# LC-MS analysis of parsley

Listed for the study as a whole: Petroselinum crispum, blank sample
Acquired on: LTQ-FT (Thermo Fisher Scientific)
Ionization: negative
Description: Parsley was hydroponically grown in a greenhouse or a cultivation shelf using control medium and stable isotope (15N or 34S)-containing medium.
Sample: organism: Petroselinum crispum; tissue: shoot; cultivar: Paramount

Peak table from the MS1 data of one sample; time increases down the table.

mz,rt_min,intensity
980.9386,93.18,2.2e3
555.2848,93.18,1.8e3
697.4776,93.49,5.0e3
1044.9286,93.49,3.3e3
442.9743,93.49,1.3e3
669.4504,93.80,4.4e3
839.4705,93.80,3.9e3
837.4702,93.80,3.5e3
714.5008,93.80,2.6e3
471.2937,93.80,1.5e3
771.5885,93.80,1.3e3
705.4478,93.80,1.3e3
784.4483,94.12,4.7e3
699.3942,94.12,3.8e3
797.5483,94.12,3.1e3
1088.8009,94.12,2.2e3
923.5048,94.12,2.1e3
795.5148,94.12,1.9e3
502.2661,94.12,1.5e3
520.3355,94.12,9.0e2
810.5367,94.43,3.0e3
339.2001,94.74,9.3e3
821.5134,94.74,2.6e3
507.4779,94.74,2.3e3
845.4792,94.74,1.8e3
505.2590,94.74,1.6e3
785.5384,95.06,2.7e3
864.4960,95.06,1.8e3
755.4221,95.37,8.3e3
485.2791,95.37,8.1e3
429.2143,95.37,6.1e3
733.3944,95.37,5.4e3
675.3929,95.37,1.8e3
508.4820,95.37,1.3e3
1013.5677,95.68,4.7e3
1104.9572,95.68,1.9e3
1078.7616,95.68,1.8e3
774.5329,95.99,5.2e3
554.3462,95.99,5.1e3
581.2788,95.99,2.7e3
821.5030,95.99,2.2e3
470.2159,95.99,1.1e3
995.9558,95.99,9.0e2
770.4265,95.99,7.2e2
814.4625,96.30,6.5e3
854.4870,96.30,6.2e3
615.4040,96.30,1.7e3
339.2378,96.30,1.5e3
762.4557,96.62,8.9e3
709.4803,96.62,5.4e3
1044.9263,96.62,3.6e3
872.6897,96.62,1.6e3
448.2524,96.62,1.3e3
513.3088,96.93,3.0e3
688.4926,96.93,2.5e3
698.4814,97.24,1.5e3
595.2893,97.24,1.4e3
525.3817,97.24,1.3e3
313.2393,97.24,1.3e3
694.9579,97.24,1.0e3
683.4661,97.56,6.5e3
833.5125,97.56,4.1e3
717.1260,97.56,1.3e3
679.5443,97.56,1.1e3
837.4630,97.88,3.7e3
714.5053,97.88,3.3e3
471.2940,97.88,1.8e3
769.5417,97.88,1.5e3
453.3959,97.88,1.1e3
269.2122,98.20,1.5e3
799.5312,98.20,1.4e3
746.4939,98.51,7.9e3
711.3751,98.51,4.2e3
271.2279,98.51,3.9e3
1104.9829,98.51,2.4e3
710.4772,98.51,2.3e3
646.3801,98.51,1.4e3
381.3020,98.51,1.2e3
297.1532,98.83,2.1e3
849.9530,98.83,2.0e3
789.2459,98.83,1.7e3
427.3430,98.83,1.7e3
641.5651,99.14,1.6e3
675.3838,99.14,1.5e3
413.3281,99.45,3.6e3
811.5480,99.76,4.7e3
311.1692,100.07,9.2e3
509.3878,100.07,2.5e3
798.5309,100.38,9.1e3
599.4124,100.38,8.4e3
447.2487,100.38,7.5e3
830.9474,100.38,7.5e3
485.2816,100.38,6.0e3
710.4877,100.38,4.4e3
1080.7797,100.38,3.3e3
441.3599,100.38,3.1e3
207.0512,100.38,2.1e3
513.3078,100.69,9.1e3
794.9498,100.69,8.1e3
794.4748,100.69,7.0e3
425.3284,100.69,5.2e3
1078.7531,100.69,4.8e3
470.2136,100.69,4.3e3
285.0287,100.69,4.2e3
439.2868,100.69,3.4e3
417.2083,100.69,3.3e3
389.1830,100.69,2.2e3
453.3584,100.99,6.9e3
1013.5567,100.99,6.4e3
902.6922,100.99,6.2e3
694.9502,100.99,5.8e3
181.0722,100.99,5.8e3
709.4894,100.99,5.6e3
865.4972,100.99,3.8e3
383.3179,100.99,2.9e3
471.2225,100.99,2.3e3
327.2540,100.99,2.0e3
685.4789,101.30,4.8e3
537.3434,101.30,4.0e3
549.5272,101.30,3.9e3
856.6884,101.30,3.9e3
427.3415,101.30,3.4e3
679.1529,101.30,3.0e3
539.3903,101.30,2.8e3
519.2488,101.30,2.8e3
337.1339,101.30,2.6e3
690.6126,101.60,8.9e3
552.4955,101.60,7.4e3
397.3332,101.60,7.1e3
511.4025,101.60,6.8e3
464.2762,101.60,6.5e3
395.3163,101.60,5.5e3
387.1135,101.60,4.7e3
497.3658,101.60,4.6e3
789.2755,101.60,3.5e3
315.2549,101.91,6.8e3
539.3999,101.91,5.2e3
541.4092,101.91,3.7e3
287.1139,101.91,3.5e3
523.4033,102.21,3.3e3
581.4440,102.21,3.3e3
551.4250,102.21,2.9e3
780.9520,102.52,8.8e3
495.3447,102.52,6.7e3
473.2835,102.52,6.2e3
765.5640,102.52,6.1e3
565.5213,102.52,4.3e3
405.2863,102.52,4.2e3
299.1508,102.52,2.6e3
505.3748,102.82,8.5e3
600.3439,102.82,7.0e3
480.9713,102.82,4.8e3
513.2381,102.82,4.0e3
383.2817,102.82,3.0e3
701.5430,103.13,7.3e3
565.3410,103.13,6.9e3
597.3142,103.13,6.0e3
641.5722,103.13,5.6e3
380.9768,103.13,5.1e3
461.2955,103.13,4.1e3
455.3760,103.43,9.3e3
765.5539,103.43,8.4e3
694.9597,103.43,6.7e3
930.9394,103.43,6.3e3
830.9561,103.43,5.6e3
533.3832,103.43,4.4e3
685.4716,103.43,3.2e3
259.1184,103.43,3.1e3
544.2826,103.43,3.1e3
273.1343,103.43,2.7e3
599.4464,103.43,1.5e3
805.5068,103.74,8.2e3
389.2551,103.74,6.3e3
880.9465,103.74,6.2e3
437.3637,103.74,5.9e3
583.3513,103.74,4.9e3
762.5985,103.74,4.4e3
459.3707,103.74,4.3e3
644.9687,103.74,3.5e3
449.3105,103.74,3.4e3
245.1035,103.74,2.8e3
439.3816,104.05,7.6e3
470.2602,104.05,4.3e3
593.3539,104.05,3.4e3
506.3753,104.05,3.2e3
530.9670,104.35,8.3e3
566.3454,104.35,3.2e3
705.5722,104.66,7.6e3
497.3481,104.66,4.1e3
736.6801,105.61,2.6e3
409.2772,106.27,8.5e2
1105.0215,106.57,1.0e3
